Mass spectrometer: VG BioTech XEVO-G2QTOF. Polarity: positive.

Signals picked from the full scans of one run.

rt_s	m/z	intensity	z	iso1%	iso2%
408	1027.460	8.0e2	-	-	-
408	284.173	7.9e2	-	-	-
408	766.403	6.5e2	-	-	-
408	533.316	6.2e2	-	-	-
408	266.161	6.0e2	-	-	-
408	543.181	5.6e2	-	-	-
408	527.219	7.4e2	-	-	-
408	442.302	1.0e3	-	-	-
408	406.278	7.1e2	-	-	-
408	509.242	1.1e3	-	-	-
408	527.211	6.9e2	-	-	-
408	766.395	6.5e2	1	43	-
409	217.194	7.4e2	-	-	-
409	439.280	5.7e2	-	-	-
409	502.279	8.1e2	-	-	-
409	270.191	5.7e2	-	-	-
409	690.363	6.8e2	1	46	-
409	504.289	6.0e2	-	-	-
409	417.241	9.6e2	-	-	-
409	976.561	8.3e2	-	-	-
409	488.300	1.1e3	-	-	-
409	518.348	6.5e2	-	-	-
410	488.306	7.9e2	-	-	-
410	600.319	6.1e2	-	-	-
410	502.286	6.0e2	-	-	-
410	532.321	6.8e2	-	-	-
410	293.192	5.8e2	1	23	-
410	490.315	1.4e3	-	-	-
410	456.282	8.9e2	-	-	-
410	471.273	1.1e3	-	-	-
410	295.205	7.8e2	-	-	-
410	436.256	7.3e2	-	-	-
411	268.177	1.4e3	-	-	-
411	112.017	1.0e3	-	-	-
411	311.200	6.0e2	-	-	-
411	436.265	5.6e2	-	-	-
411	158.961	7.4e2	-	-	-
411	992.571	7.2e2	1	73	-
411	937.524	6.0e2	-	-	-
412	435.257	1.3e3	-	-	-
412	959.549	1.3e3	1	58	20
412	304.117	7.0e2	-	-	-
412	957.538	6.9e2	-	-	-
412	941.547	1.0e3	-	-	-
412	752.393	8.2e2	-	-	-
412	1018.581	6.4e2	-	-	-
412	960.550	7.7e2	-	-	-
412	691.371	1.4e3	-	-	-
412	923.529	5.8e2	1	33	-
412	751.390	1.7e3	-	-	-
412	426.307	1.1e3	-	-	-
412	284.109	1.1e3	-	-	-
412	304.120	1.2e3	2	36	-
412	515.734	1.1e3	-	-	-
412	749.385	7.1e2	-	-	-
412	973.450	1.1e3	-	-	-
412	749.376	8.8e2	-	-	-
412	303.189	7.5e2	-	-	-
412	305.118	6.6e2	-	-	-
412	435.248	1.2e3	-	-	-
412	995.501	1.0e3	-	-	-
412	498.219	5.5e2	-	-	-
412	268.181	5.5e2	-	-	-
413	986.003	8.3e2	-	-	-
413	1014.480	7.7e2	1	25	-
413	992.530	7.0e2	-	-	-
413	760.857	6.9e2	-	-	-
413	571.342	6.7e2	1	38	-
413	992.493	6.0e2	-	-	-
413	498.238	5.9e2	-	-	-
413	211.111	5.7e2	-	-	-
413	751.403	1.1e3	-	-	-
413	1237.642	1.0e3	1	79	-
413	990.555	8.6e2	-	-	-
413	920.515	7.9e2	-	-	-
413	986.507	6.0e2	-	-	-
413	655.335	6.0e2	-	-	-
413	993.018	1.2e3	2	75	-
413	126.099	1.1e3	-	-	-
413	1244.632	6.5e2	-	-	-
413	902.485	8.6e2	-	-	-
413	1246.106	8.5e2	-	-	-
413	901.503	7.2e2	-	-	-
413	95.086	6.2e2	-	-	-
413	986.516	5.8e2	-	-	-
413	741.883	5.6e2	1	44	-
413	901.465	5.6e2	-	-	-
413	974.444	1.8e3	-	-	-
413	757.861	1.4e3	-	-	-
413	1019.591	1.4e3	-	-	-
413	416.229	1.4e3	-	-	-
413	1462.801	1.3e3	1	32	-
413	749.876	9.4e2	-	-	-
413	303.185	8.5e2	-	-	-
414	655.349	1.4e3	1	33	12
414	637.336	1.2e3	-	-	-
414	996.525	9.0e2	-	-	-
414	978.542	7.0e2	-	-	-
414	1476.824	6.6e2	-	-	-
414	975.455	1.3e3	-	-	-
